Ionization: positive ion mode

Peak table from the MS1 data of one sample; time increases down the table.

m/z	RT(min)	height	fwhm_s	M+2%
546.486	7.67	7.3e3	8	-
236.073	7.67	3.1e3	2	-
494.316	7.68	7.8e3	46	-
371.269	7.68	3.3e3	3	-
344.240	7.68	3.8e3	3	-
264.238	7.69	2.0e4	3	-
325.212	7.69	1.1e4	3	-
281.247	7.69	1.1e4	3	-
319.193	7.69	1.1e4	3	-
335.164	7.69	9.3e3	3	-
812.603	7.69	5.8e3	11	-
753.521	7.69	5.5e3	24	-
246.231	7.69	5.4e3	2	-
821.521	7.69	4.6e3	4	-
604.536	7.69	3.4e3	10	-
218.148	7.69	3.4e3	2	-
393.202	7.69	3.1e3	3	-
835.599	7.69	6.6e3	31	-
582.369	7.69	5.6e3	34	-
246.228	7.70	5.1e3	3	-
794.589	7.70	4.5e3	8	-
623.321	7.70	4.4e3	3	-
343.285	7.71	8.5e3	26	-
400.304	7.71	4.5e3	65	-
236.070	7.73	3.9e3	3	-
485.362	7.73	7.7e3	3	-
313.273	7.74	1.2e4	3	-
516.388	7.74	4.3e3	5	-
111.091	7.74	3.6e3	3	-
361.233	7.75	1.5e4	48	-
731.538	7.75	4.6e3	6	-
745.469	7.76	3.7e3	3	-
343.791	7.76	3.4e3	2	-
284.910	7.76	3.2e3	5	-
460.270	7.76	3.8e3	29	-
516.381	7.77	4.4e3	4	-
445.338	7.77	4.3e3	9	-
280.095	7.77	4.2e3	27	-
362.237	7.77	3.3e3	40	-
510.354	7.78	4.2e3	3	-
472.360	7.79	6.5e3	23	-
359.241	7.79	5.4e3	12	-
384.307	7.79	3.6e3	23	-
210.126	7.79	6.3e3	3	-
798.537	7.80	5.3e3	12	-
552.400	7.80	5.2e3	3	-
100.510	7.80	5.2e3	26	-
574.384	7.80	3.1e3	3	-
762.589	7.81	8.9e3	2	-
331.261	7.81	8.5e3	3	-
375.226	7.81	4.7e3	3	-
337.103	7.81	4.1e3	31	-
665.464	7.82	8.1e3	62	-
194.153	7.82	1.7e4	128	-
709.491	7.82	4.4e3	15	-
379.280	7.82	3.3e3	3	-
339.288	7.83	8.6e3	4	-
357.297	7.83	3.7e3	4	-
265.253	7.83	3.7e3	2	-
220.023	7.83	3.5e3	13	-
536.370	7.83	4.3e3	5	-
762.602	7.84	9.5e3	7	-
814.560	7.84	3.3e3	5	-
363.182	7.85	1.6e4	3	33
867.539	7.85	6.9e3	35	-
351.227	7.85	6.3e3	3	-
280.095	7.85	4.4e3	6	-
69.994	7.85	3.8e3	33	-
779.536	7.85	9.8e3	19	-
812.595	7.85	6.1e3	6	-
798.535	7.85	5.8e3	3	-
578.416	7.85	5.4e3	16	-
289.254	7.85	4.4e3	3	-
218.151	7.85	3.6e3	5	-
338.338	7.86	5.7e3	2	-
383.203	7.86	4.2e3	6	-
248.055	7.86	3.3e3	25	-
99.512	7.87	1.2e4	31	-
165.989	7.87	1.1e4	97	-
91.008	7.87	3.5e3	30	-
559.130	7.87	1.7e4	2	34
91.505	7.87	1.5e4	84	-
744.562	7.87	7.3e3	18	-
371.100	7.87	6.8e3	3	27
355.068	7.87	6.1e3	3	-
111.020	7.87	4.6e3	23	-
471.332	7.87	4.3e3	45	-
98.961	7.89	1.8e4	26	-
167.987	7.89	4.5e3	37	-
100.956	7.89	6.8e3	32	-
284.910	7.89	3.2e3	15	-
916.546	7.90	3.5e3	36	-
478.327	7.90	5.8e3	12	-
741.530	7.90	5.4e3	35	-
247.167	7.90	3.8e3	7	-
89.507	7.91	3.2e3	43	-
798.539	7.92	6.2e3	18	-
359.237	7.92	5.9e3	4	-
217.104	7.92	8.9e3	38	-
915.541	7.92	7.7e3	32	-
